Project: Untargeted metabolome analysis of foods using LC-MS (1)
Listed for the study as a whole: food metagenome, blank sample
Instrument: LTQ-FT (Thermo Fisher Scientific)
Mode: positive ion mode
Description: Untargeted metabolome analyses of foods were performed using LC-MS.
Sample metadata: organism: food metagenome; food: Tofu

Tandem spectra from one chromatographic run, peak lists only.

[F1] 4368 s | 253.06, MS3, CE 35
strong (>30%): 108.2028

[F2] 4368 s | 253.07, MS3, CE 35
strong (>30%): 238.1150 150.9917
medium (5-30%): 225.1988 197.0676 185.1819 169.1733 167.0879 152.0097
weak (<5%): 210.2621 191.1147 165.1792 153.8902 106.9754 104.6772

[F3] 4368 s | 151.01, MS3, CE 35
strong (>30%): 123.0014 106.9545

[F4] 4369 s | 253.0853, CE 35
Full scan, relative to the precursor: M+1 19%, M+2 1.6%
strong (>30%): 150.9438
medium (5-30%): 239.1509 238.1691 226.1616 224.9714 169.0142 151.9621 128.9954
weak (<5%): 197.1118 166.9898

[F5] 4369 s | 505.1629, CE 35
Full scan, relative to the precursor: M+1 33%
strong (>30%): 253.1442
weak (<5%): 487.4597 486.2819 469.1825 455.1165 314.8178 285.0866

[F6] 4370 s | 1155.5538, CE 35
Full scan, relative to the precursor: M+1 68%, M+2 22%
strong (>30%): 1008.2374 814.2427 774.7046 547.4777

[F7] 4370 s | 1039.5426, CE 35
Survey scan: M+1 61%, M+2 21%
strong (>30%): 973.6694 945.3954 805.4189 681.5847
medium (5-30%): 643.5988

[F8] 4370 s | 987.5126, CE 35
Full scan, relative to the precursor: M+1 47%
strong (>30%): 581.3832
medium (5-30%): 969.4110 940.8135 916.5629 857.7704 825.4526 823.5107 689.0306 662.4569 645.4958 598.6491 423.1060
weak (<5%): 755.5888

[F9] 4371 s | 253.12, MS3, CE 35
strong (>30%): 238.3353 150.9689
medium (5-30%): 224.9972 169.0402 166.1753
weak (<5%): 219.9416 211.0565 197.2675 185.2478 179.0090 178.1513 167.0857 157.0226 155.2776 153.7755 128.9426 114.9390

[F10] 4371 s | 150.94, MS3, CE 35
strong (>30%): 132.8582 122.9604
medium (5-30%): 128.1128 124.9820 107.0138

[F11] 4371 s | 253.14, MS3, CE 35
strong (>30%): 237.9306 224.9169 169.0109 151.0070

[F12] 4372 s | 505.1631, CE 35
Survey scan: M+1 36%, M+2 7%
strong (>30%): 253.1522
weak (<5%): 487.2962 431.2533 404.2684 378.4114 373.3281

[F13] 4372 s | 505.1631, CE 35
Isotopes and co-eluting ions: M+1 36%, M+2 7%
strong (>30%): 254.1832 253.2024
medium (5-30%): 488.5578 487.5518 485.3240 457.3181 455.1042 448.8511 447.5019 445.3916 431.9085 408.9998 374.2801 373.3897 357.3763
weak (<5%): 497.0804 486.5060 474.4571 473.1636 470.4682 465.0905 460.9086 376.3484 314.3523 288.1050 277.2203 255.1968 178.8828

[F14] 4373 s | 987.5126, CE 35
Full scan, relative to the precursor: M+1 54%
strong (>30%): 581.3208 423.4390 405.1732
medium (5-30%): 925.5817 838.6730 825.3165 824.5612 755.7284 645.4262 627.0065 598.9721 574.2811 564.1306 548.1481 500.8857 468.8014 467.4130 405.7967 378.9739
weak (<5%): 968.6135 841.7704

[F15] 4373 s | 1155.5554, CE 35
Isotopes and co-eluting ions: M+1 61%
strong (>30%): 1005.4813 928.8223 390.2082

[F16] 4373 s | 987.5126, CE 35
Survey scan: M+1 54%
strong (>30%): 824.9563 645.7014 600.8320 582.3848 581.1320 451.0822
medium (5-30%): 713.9504 662.0449 644.6812 599.6007 501.1543

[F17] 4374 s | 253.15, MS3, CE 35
strong (>30%): 209.3838 186.0361 150.9673
medium (5-30%): 238.0880 208.2394 198.4121 197.2109 178.7417 177.9622 129.0140 79.0262

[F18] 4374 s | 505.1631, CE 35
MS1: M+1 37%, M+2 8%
strong (>30%): 254.1452 253.1259
medium (5-30%): 488.3806 487.4710 476.0091 470.0556 463.1796 457.6523 456.1211 441.1306 385.3194 377.3491 317.3148 218.1121
weak (<5%): 494.3922 489.3756 481.0488 474.8633 461.3060 441.9965 438.2116 419.3257 407.6945 380.1703 337.1981

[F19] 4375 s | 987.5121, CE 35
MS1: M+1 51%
strong (>30%): 964.5745 950.2607 645.1833 581.3779 469.0181 423.4233
medium (5-30%): 968.7085 825.0282 668.5979 663.1873 627.5104 599.5272 475.3097 417.4529

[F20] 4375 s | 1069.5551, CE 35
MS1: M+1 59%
strong (>30%): 1032.7401 752.8052 523.3130 488.1170
medium (5-30%): 869.3923

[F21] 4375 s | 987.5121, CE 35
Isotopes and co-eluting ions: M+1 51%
strong (>30%): 790.9156 760.7457 673.7985 582.1511 581.2170 423.4369 405.3922
medium (5-30%): 826.2516 825.3158 769.3541 749.4606 666.5056 663.9582 644.6149 465.4886 366.4476

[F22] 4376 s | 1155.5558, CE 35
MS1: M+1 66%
strong (>30%): 1091.7563 1039.9395 881.5415 602.1821 592.8536 447.8551 440.7040

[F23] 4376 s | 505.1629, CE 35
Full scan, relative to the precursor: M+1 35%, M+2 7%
strong (>30%): 253.0399
medium (5-30%): 467.8589 420.0654 271.1567 254.0041 205.1391

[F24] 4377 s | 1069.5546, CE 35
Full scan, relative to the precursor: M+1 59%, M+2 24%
strong (>30%): 988.1875 933.2640 861.3964 821.2040

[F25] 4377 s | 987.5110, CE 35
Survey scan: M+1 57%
strong (>30%): 951.0724 645.7814 644.9303 582.3486 581.3408 423.4313
medium (5-30%): 969.1753 824.9659 735.9484 663.1357 648.7004 600.3107 599.0422 469.4318 424.3586 264.3020

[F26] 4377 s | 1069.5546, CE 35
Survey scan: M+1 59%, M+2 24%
strong (>30%): 997.1146
medium (5-30%): 955.7023

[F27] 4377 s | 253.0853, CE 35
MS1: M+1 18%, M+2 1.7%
strong (>30%): 239.1293 151.9561 150.9676
medium (5-30%): 240.0186 227.1617 226.0357 198.0102 191.2035 180.0309 167.9532 153.0529 130.0929 128.9403
weak (<5%): 237.2436 211.0876 207.0857 198.8816 183.1065 178.1586 171.9615 171.1461 170.0542 169.0443 154.0979 135.0785 131.0728 123.1592 109.0187

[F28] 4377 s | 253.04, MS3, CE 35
strong (>30%): 151.0229

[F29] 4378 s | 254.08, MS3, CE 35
strong (>30%): 239.2974 226.1443 197.9008 151.8997 150.9638 130.1528
medium (5-30%): 238.0995 212.2287 194.9545 186.1355 169.9592 168.1376

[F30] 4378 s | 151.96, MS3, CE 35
strong (>30%): 107.9861
medium (5-30%): 95.8491 94.9102

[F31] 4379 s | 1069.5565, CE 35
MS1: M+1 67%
strong (>30%): 1050.8851 1045.3314 1015.5878 950.6432 832.8728 641.3635

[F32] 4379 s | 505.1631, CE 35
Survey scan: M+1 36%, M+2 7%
strong (>30%): 255.1334 254.0229 253.2435
medium (5-30%): 489.9182 488.4267 463.3643 461.2052 413.2697

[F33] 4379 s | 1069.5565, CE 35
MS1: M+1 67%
strong (>30%): 992.6626 363.4477
medium (5-30%): 1016.4259 997.8871 991.6794 873.2961 409.3065

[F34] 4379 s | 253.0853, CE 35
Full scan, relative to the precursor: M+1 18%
strong (>30%): 151.9656 150.9524
medium (5-30%): 240.1907 239.2151 226.0531 197.9468 186.1038 152.9999 129.9386 129.0860
weak (<5%): 241.0251 227.2246 212.1414 211.2405 199.2052 185.1839 184.1367 183.1379 182.2271 180.0369 169.1581 168.1882 166.1497 157.8859 155.2043 147.0997 106.9534 104.9551

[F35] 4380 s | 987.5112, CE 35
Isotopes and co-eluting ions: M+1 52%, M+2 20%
strong (>30%): 972.0195 796.7256 645.2875 611.2546 582.5544 451.5045 436.2043 407.4372
medium (5-30%): 970.5913 953.6372 929.6400 924.7211 817.7069 730.2786 722.8289 712.1442 692.0656 647.2620 643.4612 482.2287 470.4508 464.4282 324.9500

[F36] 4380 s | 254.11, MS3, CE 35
strong (>30%): 239.0702 180.0710 151.9409 151.0330
medium (5-30%): 226.0393 198.2997 192.2569 183.2295 156.1639 155.2979 129.9906 129.0331
weak (<5%): 170.2135 168.0364 166.1717 141.0521 102.8031

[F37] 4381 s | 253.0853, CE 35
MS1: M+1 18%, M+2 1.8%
strong (>30%): 238.9898 152.0528 150.9858
medium (5-30%): 240.2053 226.1582 198.1013 153.0548
weak (<5%): 237.1582 227.1724 225.1301 212.1938 199.1411 195.1143 191.2009 186.2091 184.1466 183.0336 181.1708 169.1078 167.9919 167.0099 166.0729 157.1496 154.9324 129.9680 128.9922 109.8943 103.8539

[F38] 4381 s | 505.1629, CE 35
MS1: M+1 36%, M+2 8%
strong (>30%): 255.1770 254.1400 253.1872
medium (5-30%): 488.1857 478.5007 463.1490 457.4546 451.0593 449.3318 444.4446 377.1562 328.2912 325.1541 317.3619 285.1965 271.1568 269.2517 245.1584 240.9458 223.8588 184.1576
weak (<5%): 489.7127 433.2522 332.9838 321.3909 319.8513 272.8371 252.1485

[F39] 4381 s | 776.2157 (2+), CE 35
strong (>30%): 958.3745 953.8320 945.5500 939.9626 730.1758 524.2725
medium (5-30%): 759.5936 758.9271 757.3600 739.1473 729.4670 684.1095 678.3371 655.2315 650.3902 646.7870 399.0273 393.2884 336.0167

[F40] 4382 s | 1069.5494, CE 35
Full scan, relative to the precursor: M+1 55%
strong (>30%): 1051.5421 868.4908 826.5348 818.2406 813.6671 601.0100

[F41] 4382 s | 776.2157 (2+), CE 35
strong (>30%): 966.3728 945.7166 759.1426 752.4302 750.8566 739.8223 524.9552 507.0172
medium (5-30%): 1543.4214 749.8751 729.0959 581.9258 524.0720

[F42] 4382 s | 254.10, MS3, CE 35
strong (>30%): 239.1200 167.2441 152.1400 151.0304 130.1546
medium (5-30%): 239.8369 226.0012 212.1123 208.1284 172.0501 154.2571

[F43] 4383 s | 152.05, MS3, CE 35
strong (>30%): 107.8011 107.1645 79.6791
medium (5-30%): 123.9481

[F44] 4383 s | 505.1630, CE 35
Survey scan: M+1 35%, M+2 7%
strong (>30%): 489.0560 255.0002 254.0386 253.1156
medium (5-30%): 500.7869 479.3398 471.0352 466.0461 463.2672 449.0972 448.4952 447.3285 437.1816 403.2174 381.7527 353.0030 351.2534 335.1822 319.3170 313.0559 307.2479 269.1865 264.9642 239.2416

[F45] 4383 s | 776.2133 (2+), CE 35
strong (>30%): 958.8990 664.0278 540.3572
medium (5-30%): 912.4326 904.5547 758.7503 757.9792 729.3600

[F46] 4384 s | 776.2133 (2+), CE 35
strong (>30%): 945.7256 759.1989 524.3450
medium (5-30%): 1515.4476 948.0119 944.9376 927.2957 900.6037 847.9955 693.1376 616.7405 612.1579 582.2362
weak (<5%): 758.2165 389.2133

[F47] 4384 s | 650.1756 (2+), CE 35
strong (>30%): 524.1441 398.0281
medium (5-30%): 604.1151
weak (<5%): 621.9016 352.1028 307.9724

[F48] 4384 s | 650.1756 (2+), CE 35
strong (>30%): 524.2459
medium (5-30%): 398.0320
weak (<5%): 604.0491 398.9949 352.0069

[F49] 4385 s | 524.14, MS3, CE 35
strong (>30%): 398.2022
weak (<5%): 418.3632 409.4742 408.4472 407.2690

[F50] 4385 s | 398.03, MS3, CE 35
strong (>30%): 352.0977
medium (5-30%): 325.9494 308.0357
weak (<5%): 353.5443 280.9603 272.2453 252.2644

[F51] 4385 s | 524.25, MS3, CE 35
strong (>30%): 398.2426
weak (<5%): 418.3873 410.9950 407.8500 406.6016
